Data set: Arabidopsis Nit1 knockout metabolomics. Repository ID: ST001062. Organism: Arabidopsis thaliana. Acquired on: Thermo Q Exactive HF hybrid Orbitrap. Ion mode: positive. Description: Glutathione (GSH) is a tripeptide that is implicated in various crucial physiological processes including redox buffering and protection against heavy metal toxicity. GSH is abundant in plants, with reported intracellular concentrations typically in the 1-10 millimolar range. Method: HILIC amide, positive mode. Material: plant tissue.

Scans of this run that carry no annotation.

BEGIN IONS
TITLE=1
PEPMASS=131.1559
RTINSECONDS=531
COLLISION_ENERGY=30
60.0560 350
72.0809 999
97.0762 52
114.1028 301
END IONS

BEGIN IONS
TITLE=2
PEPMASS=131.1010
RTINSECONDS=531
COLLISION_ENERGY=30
60.0560 390
72.0809 999
97.0759 50
114.1027 314
END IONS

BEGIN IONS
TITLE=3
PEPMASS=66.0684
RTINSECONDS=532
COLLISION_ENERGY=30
52.1516 60
53.8854 54
55.0546 999
56.6117 52
60.0559 345
63.4406 48
END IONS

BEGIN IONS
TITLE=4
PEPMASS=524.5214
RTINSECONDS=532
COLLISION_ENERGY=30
60.0561 73
79.9846 68
98.9482 69
131.1291 999
219.8950 100
294.7747 70
445.4158 84
END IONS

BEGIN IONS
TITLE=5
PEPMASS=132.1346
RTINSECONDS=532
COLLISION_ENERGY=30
60.0560 400
61.0529 94
61.0593 91
72.0809 487
73.0842 999
98.0794 54
115.1065 360
132.1334 192
END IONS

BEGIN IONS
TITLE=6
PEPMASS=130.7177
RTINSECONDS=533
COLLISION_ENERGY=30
60.0560 403
72.0809 999
97.0760 40
114.1027 240
END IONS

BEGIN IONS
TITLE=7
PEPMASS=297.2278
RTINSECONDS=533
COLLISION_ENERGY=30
60.0559 58
72.0809 63
114.1029 66
131.1293 999
END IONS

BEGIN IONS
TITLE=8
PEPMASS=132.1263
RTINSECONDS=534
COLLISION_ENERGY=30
60.0559 375
61.0531 64
61.0593 104
72.0809 480
73.0842 999
98.0794 32
115.1065 353
END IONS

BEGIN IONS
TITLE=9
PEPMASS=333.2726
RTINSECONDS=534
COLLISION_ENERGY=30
70.0657 141
197.9181 95
203.1508 999
END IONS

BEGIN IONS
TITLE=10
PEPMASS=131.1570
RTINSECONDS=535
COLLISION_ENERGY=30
60.0559 380
72.0809 999
97.0762 55
114.1027 287
END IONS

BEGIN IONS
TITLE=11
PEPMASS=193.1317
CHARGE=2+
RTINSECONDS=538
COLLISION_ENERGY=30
55.0182 9
58.0655 47
59.0733 51
60.0811 51
70.0653 163
71.0493 16
112.0871 73
112.5791 32
124.0759 43
126.5764 9
127.6022 11
135.5819 29
142.0860 15
149.5975 155
150.0992 13
152.0710 12
170.1293 13
171.1369 21
172.1203 13
175.1193 43
193.1317 999
201.0980 11
226.1661 11
228.1710 26
229.1299 21
229.1545 151
230.1581 9
270.1568 34
END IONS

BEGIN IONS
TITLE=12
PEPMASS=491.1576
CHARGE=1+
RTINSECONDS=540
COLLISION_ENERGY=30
86.0965 50
124.9996 26
184.0736 999
END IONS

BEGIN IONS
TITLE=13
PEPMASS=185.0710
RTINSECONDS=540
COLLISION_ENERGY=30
60.0811 100
61.0844 136
86.0966 40
87.0998 999
105.1106 23
125.0000 399
126.0034 260
END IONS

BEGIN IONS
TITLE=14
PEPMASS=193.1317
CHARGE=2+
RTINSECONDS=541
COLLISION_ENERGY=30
58.0654 45
59.0733 50
60.0811 47
70.0653 167
71.0494 15
112.0871 71
112.5791 39
124.0760 43
126.5764 11
127.6023 12
135.5816 21
142.0863 15
149.5974 148
150.0985 10
152.0703 12
163.6077 10
170.1293 17
171.1369 15
172.1207 14
175.1191 44
193.1317 999
201.0984 10
226.1662 12
228.1710 29
229.1297 29
229.1543 149
230.1573 9
270.1567 31
END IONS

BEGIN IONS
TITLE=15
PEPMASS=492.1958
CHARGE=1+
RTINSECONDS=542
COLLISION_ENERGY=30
86.0965 53
124.9997 25
184.0735 999
END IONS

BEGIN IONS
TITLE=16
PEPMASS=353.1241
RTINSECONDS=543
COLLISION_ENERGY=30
86.0965 37
184.0735 999
END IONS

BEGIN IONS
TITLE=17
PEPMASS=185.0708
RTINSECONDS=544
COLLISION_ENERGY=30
60.0811 94
61.0844 138
86.0966 39
87.0998 999
105.1107 25
125.0000 408
126.0033 256
END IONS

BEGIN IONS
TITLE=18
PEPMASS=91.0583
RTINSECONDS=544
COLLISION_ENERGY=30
54.9397 7
73.0476 82
84.1171 6
91.0583 999
END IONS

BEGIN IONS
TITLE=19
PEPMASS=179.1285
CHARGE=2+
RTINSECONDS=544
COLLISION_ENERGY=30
60.0811 61
67.0544 176
70.0653 87
76.0216 50
84.0809 999
85.0648 213
85.0840 32
92.0783 115
95.0494 43
115.0408 27
124.0757 46
134.0602 28
135.5942 30
142.0863 78
147.6125 460
148.1138 52
152.0706 235
169.0972 91
170.1234 46
179.1286 660
183.1496 63
210.1605 32
228.1708 647
229.1544 451
230.1575 32
254.1866 41
281.1495 46
340.2234 239
END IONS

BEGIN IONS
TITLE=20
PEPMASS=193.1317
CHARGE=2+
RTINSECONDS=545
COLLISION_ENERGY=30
58.0655 40
59.0732 47
60.0559 11
60.0811 59
70.0653 172
71.0491 12
112.0869 78
112.5787 28
124.0759 41
135.5821 27
142.0865 12
149.5975 144
150.0993 12
152.0706 12
163.5952 9
163.6075 9
170.1291 15
171.1366 16
172.1201 13
175.1187 37
193.1317 999
201.0984 12
214.3449 23
226.1668 11
228.1710 29
229.1298 25
229.1544 143
270.1564 29
END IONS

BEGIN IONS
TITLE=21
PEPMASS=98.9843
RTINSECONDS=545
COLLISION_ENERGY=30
98.9843 999
99.0554 7
END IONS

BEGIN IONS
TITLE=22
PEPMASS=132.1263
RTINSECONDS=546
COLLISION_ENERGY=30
60.0559 418
61.0530 118
61.0592 101
72.0809 543
73.0842 999
98.0796 72
115.1064 348
END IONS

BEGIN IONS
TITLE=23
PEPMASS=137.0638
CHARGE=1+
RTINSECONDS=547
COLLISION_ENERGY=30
67.9041 40
75.0301 882
76.0362 282
77.0426 62
91.0583 999
119.0532 86
137.0632 63
END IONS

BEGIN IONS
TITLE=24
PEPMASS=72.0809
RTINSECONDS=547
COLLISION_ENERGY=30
55.0546 15
72.0809 999
END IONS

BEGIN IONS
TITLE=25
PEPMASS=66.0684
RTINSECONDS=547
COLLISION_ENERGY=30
53.0388 43
54.6440 32
55.0294 54
55.0546 999
56.0497 36
57.5552 54
60.0560 384
END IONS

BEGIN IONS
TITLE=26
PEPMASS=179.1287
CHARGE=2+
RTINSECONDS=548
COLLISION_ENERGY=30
60.0812 56
67.0544 162
70.0653 107
84.0809 999
85.0649 200
85.0842 36
92.0784 104
95.0491 37
124.0757 46
135.5941 32
142.0863 46
147.6125 467
148.1143 47
152.0708 216
169.0972 75
170.1230 49
179.1285 626
183.1491 64
210.1604 36
228.1709 629
229.1546 418
254.1860 37
281.1498 43
340.2231 229
END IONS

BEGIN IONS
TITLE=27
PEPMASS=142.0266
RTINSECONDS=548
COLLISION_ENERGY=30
57.6148 932
59.6259 921
85.2532 999
103.1281 936
END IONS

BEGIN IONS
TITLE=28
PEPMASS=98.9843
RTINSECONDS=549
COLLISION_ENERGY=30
98.9843 999
99.0554 6
END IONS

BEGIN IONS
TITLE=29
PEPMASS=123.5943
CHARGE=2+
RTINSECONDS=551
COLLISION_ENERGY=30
57.0336 32
58.0654 127
59.0732 91
60.0811 65
67.0544 210
78.0627 999
78.5645 63
84.0806 29
85.0649 47
92.0783 201
95.0492 73
97.0524 96
99.0914 47
100.0754 36
100.5914 30
117.1023 552
118.0861 27
123.5945 140
143.1181 83
155.1178 176
175.1077 23
183.1493 599
184.1531 65
201.1589 30
229.1549 747
230.1575 82
END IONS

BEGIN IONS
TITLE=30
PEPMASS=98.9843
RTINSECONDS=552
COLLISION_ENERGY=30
98.9843 999
99.0555 11
END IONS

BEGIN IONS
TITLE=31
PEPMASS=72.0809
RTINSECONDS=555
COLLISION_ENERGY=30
55.0546 12
72.0809 999
END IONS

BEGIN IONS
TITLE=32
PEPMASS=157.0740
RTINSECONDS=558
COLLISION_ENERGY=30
96.0638 64
110.0714 232
111.0751 999
END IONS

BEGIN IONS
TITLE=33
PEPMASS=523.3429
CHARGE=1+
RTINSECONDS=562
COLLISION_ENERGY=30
175.1191 999
349.2311 33
END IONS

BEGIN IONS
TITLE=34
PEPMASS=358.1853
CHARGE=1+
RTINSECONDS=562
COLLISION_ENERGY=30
86.0965 26
175.1191 77
184.0735 999
358.1850 22
END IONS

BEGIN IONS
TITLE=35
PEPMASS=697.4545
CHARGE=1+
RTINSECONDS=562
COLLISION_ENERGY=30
175.1191 999
349.2310 165
END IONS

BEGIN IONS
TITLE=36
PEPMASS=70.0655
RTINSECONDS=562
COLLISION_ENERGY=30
68.0498 18
70.0653 999
END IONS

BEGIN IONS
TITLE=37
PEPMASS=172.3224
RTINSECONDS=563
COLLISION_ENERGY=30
54.5322 934
74.9613 875
97.0315 835
102.6518 866
104.8857 999
113.4772 921
130.7455 984
END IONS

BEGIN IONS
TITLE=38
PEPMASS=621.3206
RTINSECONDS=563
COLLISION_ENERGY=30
175.1191 999
349.2310 100
END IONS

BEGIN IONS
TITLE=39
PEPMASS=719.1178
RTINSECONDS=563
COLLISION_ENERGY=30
175.1191 999
197.1013 34
349.2311 285
371.2135 24
END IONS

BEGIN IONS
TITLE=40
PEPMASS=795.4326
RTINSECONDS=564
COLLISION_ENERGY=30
175.1192 999
349.2310 352
END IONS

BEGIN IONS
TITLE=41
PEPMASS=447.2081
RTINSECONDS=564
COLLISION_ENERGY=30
60.0559 32
175.1192 999
END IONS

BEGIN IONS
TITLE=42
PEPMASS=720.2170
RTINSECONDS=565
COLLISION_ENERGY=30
70.0653 65
116.8505 62
148.0921 68
161.8256 67
175.1191 999
176.1223 295
197.1018 66
216.7777 277
350.2320 98
422.8318 67
598.0079 73
654.5071 77
END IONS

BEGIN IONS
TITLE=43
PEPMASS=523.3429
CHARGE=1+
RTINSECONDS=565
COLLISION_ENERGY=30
175.1192 999
349.2313 28
END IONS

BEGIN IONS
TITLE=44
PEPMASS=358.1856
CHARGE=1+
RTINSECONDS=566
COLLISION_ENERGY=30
86.0965 27
175.1192 73
184.0735 999
358.1856 25
END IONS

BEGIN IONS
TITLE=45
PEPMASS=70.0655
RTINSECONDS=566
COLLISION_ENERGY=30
68.0496 18
70.0653 999
END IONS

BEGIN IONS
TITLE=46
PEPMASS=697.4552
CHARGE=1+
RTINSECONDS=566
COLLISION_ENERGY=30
175.1191 999
349.2310 231
END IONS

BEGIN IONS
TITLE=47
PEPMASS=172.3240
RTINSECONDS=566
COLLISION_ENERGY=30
97.0421 894
126.0661 999
END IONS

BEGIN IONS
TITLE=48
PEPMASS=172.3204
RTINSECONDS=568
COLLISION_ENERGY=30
53.8442 719
57.1581 753
62.3022 860
63.2281 823
89.0709 999
131.4888 937
END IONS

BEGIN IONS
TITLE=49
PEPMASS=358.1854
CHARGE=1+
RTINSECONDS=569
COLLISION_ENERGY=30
86.0965 27
175.1191 74
184.0734 999
358.1850 25
END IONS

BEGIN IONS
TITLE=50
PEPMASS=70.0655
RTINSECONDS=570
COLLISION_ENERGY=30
68.0497 16
70.0653 999
END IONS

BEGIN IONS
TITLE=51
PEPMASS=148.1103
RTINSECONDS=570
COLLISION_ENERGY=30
84.0442 24
84.0808 271
85.0842 999
131.0897 431
END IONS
